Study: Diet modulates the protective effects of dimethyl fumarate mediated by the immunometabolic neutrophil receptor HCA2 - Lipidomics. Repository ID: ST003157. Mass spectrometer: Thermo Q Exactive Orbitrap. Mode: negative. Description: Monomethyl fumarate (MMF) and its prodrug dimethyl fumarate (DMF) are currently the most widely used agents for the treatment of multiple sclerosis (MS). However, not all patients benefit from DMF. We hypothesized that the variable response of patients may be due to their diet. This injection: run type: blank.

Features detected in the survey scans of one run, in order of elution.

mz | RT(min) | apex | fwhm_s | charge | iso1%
1338.763 | 24.69 | 2.2e4 | 9 | - | -
1351.142 | 24.69 | 2.1e4 | 14 | - | -
1437.239 | 24.69 | 2.0e4 | 11 | - | -
1222.020 | 24.71 | 5.5e4 | 105 | - | -
1155.931 | 24.71 | 4.2e4 | 96 | 1 | 97
1326.732 | 24.71 | 3.7e4 | 112 | - | -
1098.806 | 24.71 | 3.4e4 | 196 | - | -
1184.961 | 24.71 | 3.3e4 | 81 | - | -
1107.803 | 24.71 | 3.1e4 | 7 | - | -
1174.788 | 24.71 | 2.2e4 | 25 | - | -
1070.794 | 24.71 | 2.0e4 | 18 | - | -
1046.751 | 24.71 | 1.8e4 | 8 | - | -
1105.813 | 24.74 | 4.1e4 | 20 | - | -
1296.086 | 24.74 | 2.7e4 | 51 | - | -
1055.785 | 24.74 | 2.7e4 | 12 | - | -
733.369 | 24.74 | 2.4e4 | 14 | - | -
808.837 | 24.74 | 2.3e4 | 26 | - | -
1141.799 | 24.74 | 2.2e4 | 10 | - | -
935.799 | 24.74 | 1.8e4 | 14 | - | -
935.844 | 24.76 | 4.0e4 | 93 | 2 | 56
1052.830 | 24.76 | 3.5e4 | 17 | - | -
1417.235 | 24.76 | 2.6e4 | 44 | - | -
1073.813 | 24.76 | 2.4e4 | 28 | - | -
1084.814 | 24.76 | 1.9e4 | 11 | - | -
794.862 | 24.78 | 4.6e4 | 247 | - | -
1272.759 | 24.78 | 4.6e4 | 181 | - | -
1476.721 | 24.78 | 2.3e4 | 46 | - | -
1137.792 | 24.78 | 2.3e4 | 20 | - | -
1277.773 | 24.78 | 2.0e4 | 11 | - | -
1032.812 | 24.80 | 4.4e4 | 121 | - | -
944.855 | 24.80 | 2.1e4 | 8 | - | -
1137.927 | 24.82 | 4.8e4 | 43 | - | -
1071.821 | 24.82 | 3.6e4 | 124 | - | -
821.841 | 24.82 | 3.3e4 | 171 | - | -
1297.084 | 24.82 | 2.1e4 | 16 | - | -
1059.798 | 24.85 | 2.4e4 | 14 | - | -
1445.264 | 24.85 | 2.0e4 | 26 | - | -
704.897 | 24.87 | 2.4e4 | 19 | - | -
1286.772 | 24.87 | 2.2e4 | 5 | - | -
1080.312 | 24.87 | 2.1e4 | 7 | - | -
973.860 | 24.87 | 2.0e4 | 17 | - | -
869.085 | 24.87 | 2.0e4 | 17 | - | -
1166.793 | 24.89 | 3.0e4 | 20 | - | -
1362.177 | 24.89 | 2.7e4 | 22 | - | -
1185.959 | 24.89 | 1.9e4 | 11 | - | -
988.791 | 24.92 | 5.1e4 | 168 | - | -
896.837 | 24.92 | 3.5e4 | 148 | - | -
851.823 | 24.92 | 2.5e4 | 84 | - | -
925.819 | 24.92 | 2.3e4 | 30 | - | -
767.363 | 24.92 | 1.8e4 | 16 | - | -
904.876 | 24.94 | 2.6e4 | 58 | - | -
933.825 | 24.94 | 2.5e4 | 34 | - | -
1241.785 | 24.94 | 2.5e4 | 37 | - | -
707.845 | 24.94 | 2.2e4 | 35 | - | -
861.350 | 24.94 | 1.9e4 | 18 | - | -
807.883 | 24.96 | 6.1e4 | 201 | - | -
1044.835 | 24.96 | 3.8e4 | 129 | - | -
1194.994 | 24.96 | 3.1e4 | 32 | - | -
1323.112 | 24.96 | 2.5e4 | 14 | - | -
1337.765 | 24.96 | 2.3e4 | 23 | - | -
701.481 | 24.96 | 2.0e4 | 10 | - | -
799.822 | 24.96 | 2.0e4 | 11 | - | -
834.909 | 24.96 | 1.9e4 | 24 | - | -
1007.314 | 24.96 | 1.8e4 | 14 | - | -
733.369 | 24.96 | 1.8e4 | 11 | - | -
772.885 | 24.99 | 4.0e4 | 103 | - | -
740.849 | 24.99 | 2.9e4 | 175 | - | -
1004.332 | 24.99 | 2.3e4 | 10 | - | -
519.150 | 24.99 | 2.0e4 | 38 | - | -
566.129 | 24.99 | 2.0e4 | 77 | - | -
915.801 | 24.99 | 1.9e4 | 20 | - | -
1066.807 | 25.01 | 4.8e4 | 21 | - | -
976.847 | 25.01 | 4.0e4 | 77 | - | -
908.860 | 25.01 | 3.5e4 | 233 | - | -
840.791 | 25.01 | 2.6e4 | 77 | - | -
1175.790 | 25.01 | 2.5e4 | 15 | - | -
1107.802 | 25.01 | 2.4e4 | 16 | - | -
978.332 | 25.01 | 2.4e4 | 13 | - | -
1270.769 | 25.01 | 2.2e4 | 27 | - | -
978.762 | 25.01 | 2.1e4 | 43 | - | -
770.092 | 25.01 | 2.1e4 | 17 | - | -
1340.749 | 25.03 | 3.8e4 | 53 | - | -
1365.976 | 25.03 | 3.5e4 | 55 | - | -
1127.900 | 25.03 | 3.3e4 | 87 | - | -
1211.994 | 25.03 | 3.3e4 | 112 | - | -
984.841 | 25.03 | 2.6e4 | 59 | - | -
1241.022 | 25.03 | 2.5e4 | 88 | - | -
937.332 | 25.03 | 2.3e4 | 19 | - | -
1265.983 | 25.03 | 2.0e4 | 45 | - | -
696.397 | 25.03 | 1.9e4 | 40 | - | -
1418.242 | 25.06 | 3.8e4 | 17 | - | -
1180.807 | 25.06 | 3.4e4 | 30 | - | -
1173.800 | 25.06 | 3.3e4 | 41 | - | -
1236.772 | 25.06 | 3.1e4 | 11 | - | -
379.156 | 25.06 | 2.3e4 | 15 | - | -
1238.762 | 25.06 | 2.1e4 | 6 | - | -
902.896 | 25.06 | 2.0e4 | 16 | - | -
867.857 | 25.08 | 5.4e4 | 22 | - | -
894.844 | 25.08 | 4.9e4 | 157 | - | -
971.832 | 25.08 | 4.0e4 | 135 | - | -
1334.145 | 25.08 | 3.4e4 | 65 | - | -
1432.777 | 25.08 | 2.6e4 | 28 | - | -
672.861 | 25.08 | 2.5e4 | 201 | - | -
1274.758 | 25.08 | 2.4e4 | 11 | - | -
1166.789 | 25.08 | 2.3e4 | 9 | - | -
957.816 | 25.08 | 2.3e4 | 43 | - | -
1251.054 | 25.08 | 2.2e4 | 47 | - | -
867.812 | 25.08 | 2.2e4 | 39 | - | -
842.786 | 25.08 | 2.1e4 | 11 | - | -
876.353 | 25.08 | 2.1e4 | 22 | - | -
1109.027 | 25.08 | 2.1e4 | 8 | - | -
1324.114 | 25.08 | 2.0e4 | 14 | - | -
1352.149 | 25.08 | 1.9e4 | 19 | - | -
496.949 | 25.08 | 1.9e4 | 41 | - | -
1258.744 | 25.10 | 4.9e4 | 144 | - | -
1056.779 | 25.10 | 4.1e4 | 32 | - | -
1182.959 | 25.10 | 3.8e4 | 120 | - | -
828.850 | 25.10 | 3.8e4 | 90 | - | -
903.844 | 25.10 | 3.2e4 | 144 | - | -
767.868 | 25.10 | 2.8e4 | 49 | - | -
1295.083 | 25.10 | 2.7e4 | 26 | - | -
674.886 | 25.10 | 2.6e4 | 39 | - | -
1304.760 | 25.10 | 2.5e4 | 35 | - | -
1166.963 | 25.10 | 2.4e4 | 83 | - | -
657.866 | 25.10 | 2.4e4 | 38 | - | -
960.799 | 25.10 | 2.0e4 | 13 | - | -
766.378 | 25.10 | 1.8e4 | 16 | - | -
1139.807 | 25.13 | 3.5e4 | 23 | - | -
1073.813 | 25.13 | 2.7e4 | 33 | - | -
1353.752 | 25.13 | 2.2e4 | 11 | - | -
562.899 | 25.13 | 2.2e4 | 33 | - | -
702.105 | 25.13 | 2.0e4 | 20 | - | -
1390.207 | 25.15 | 2.6e4 | 59 | - | -
1202.783 | 25.17 | 3.3e4 | 34 | - | -
906.068 | 25.17 | 2.3e4 | 33 | - | -
1279.086 | 25.17 | 2.0e4 | 19 | - | -
1070.794 | 25.19 | 2.7e4 | 9 | - | -
864.919 | 25.19 | 2.3e4 | 22 | - | -
1005.825 | 25.19 | 2.2e4 | 19 | - | -
986.878 | 25.19 | 2.0e4 | 100 | - | -
1297.084 | 25.19 | 1.9e4 | 12 | - | -
797.853 | 25.19 | 1.8e4 | 9 | - | -
783.105 | 25.21 | 2.7e4 | 227 | - | -
571.850 | 25.21 | 2.6e4 | 30 | - | -
702.878 | 25.24 | 2.7e4 | 8 | - | -
891.856 | 25.26 | 4.3e4 | 135 | - | -
976.766 | 25.26 | 2.4e4 | 34 | - | -
1192.757 | 25.26 | 2.2e4 | 34 | - | -
1296.804 | 25.28 | 3.3e4 | 59 | - | -
1354.760 | 25.28 | 2.6e4 | 12 | - | -
1138.784 | 25.28 | 2.3e4 | 51 | - | -
589.880 | 25.28 | 1.9e4 | 25 | - | -
1231.792 | 25.30 | 2.4e4 | 37 | - | -
1046.749 | 25.30 | 2.3e4 | 32 | - | -
869.850 | 25.30 | 2.2e4 | 12 | - | -
1335.148 | 25.30 | 2.2e4 | 9 | - | -
1110.792 | 25.30 | 2.1e4 | 13 | - | -
759.369 | 25.30 | 2.1e4 | 9 | - | -
784.571 | 25.30 | 1.9e4 | 18 | - | -
628.891 | 25.33 | 2.9e4 | 535 | - | -
1040.808 | 25.33 | 2.8e4 | 19 | - | -
1268.055 | 25.33 | 2.8e4 | 48 | - | -
1123.778 | 25.33 | 2.8e4 | 14 | - | -
1286.773 | 25.33 | 2.2e4 | 21 | - | -
639.857 | 25.33 | 2.1e4 | 47 | - | -
1206.773 | 25.33 | 2.0e4 | 12 | - | -
566.901 | 25.35 | 2.8e4 | 37 | - | -
1109.027 | 25.35 | 2.4e4 | 17 | - | -
842.358 | 25.35 | 2.0e4 | 11 | - | -
937.073 | 25.35 | 1.9e4 | 15 | - | -
1082.811 | 25.38 | 3.1e4 | 166 | - | -
817.557 | 25.38 | 3.0e4 | 19 | - | -
1362.176 | 25.38 | 2.5e4 | 13 | - | -
750.462 | 25.38 | 2.4e4 | 7 | - | -
756.505 | 25.38 | 2.2e4 | 39 | - | -
796.931 | 25.38 | 2.0e4 | 27 | - | -
571.869 | 25.38 | 1.7e4 | 17 | - | -
1269.771 | 25.40 | 2.7e4 | 14 | - | -
1296.086 | 25.40 | 2.6e4 | 53 | - | -
1307.118 | 25.40 | 2.1e4 | 21 | - | -
1052.829 | 25.43 | 2.9e4 | 30 | - | -
1166.792 | 25.43 | 2.3e4 | 15 | - | -
1285.764 | 25.43 | 2.2e4 | 19 | - | -
265.148 | 25.43 | 1.9e4 | 14 | - | -
604.872 | 25.45 | 2.4e4 | 201 | - | -
1242.774 | 25.45 | 2.1e4 | 17 | - | -
1107.798 | 25.45 | 2.0e4 | 7 | - | -
943.857 | 25.47 | 5.0e4 | 176 | 1 | 40
729.512 | 25.47 | 2.2e4 | 19 | - | -
1474.302 | 25.49 | 1.8e4 | 8 | - | -
1418.240 | 25.52 | 2.6e4 | 26 | - | -
838.080 | 25.52 | 2.2e4 | 47 | - | -
1038.328 | 25.52 | 2.1e4 | 25 | - | -
1486.750 | 25.54 | 3.9e4 | 153 | - | -
783.835 | 25.54 | 3.0e4 | 16 | - | -
562.899 | 25.54 | 2.0e4 | 31 | - | -
1054.867 | 25.54 | 1.9e4 | 13 | - | -
801.358 | 25.56 | 2.2e4 | 5 | 2 | 96
1364.790 | 25.58 | 2.8e4 | 66 | - | -
1065.308 | 25.58 | 2.5e4 | 12 | - | -
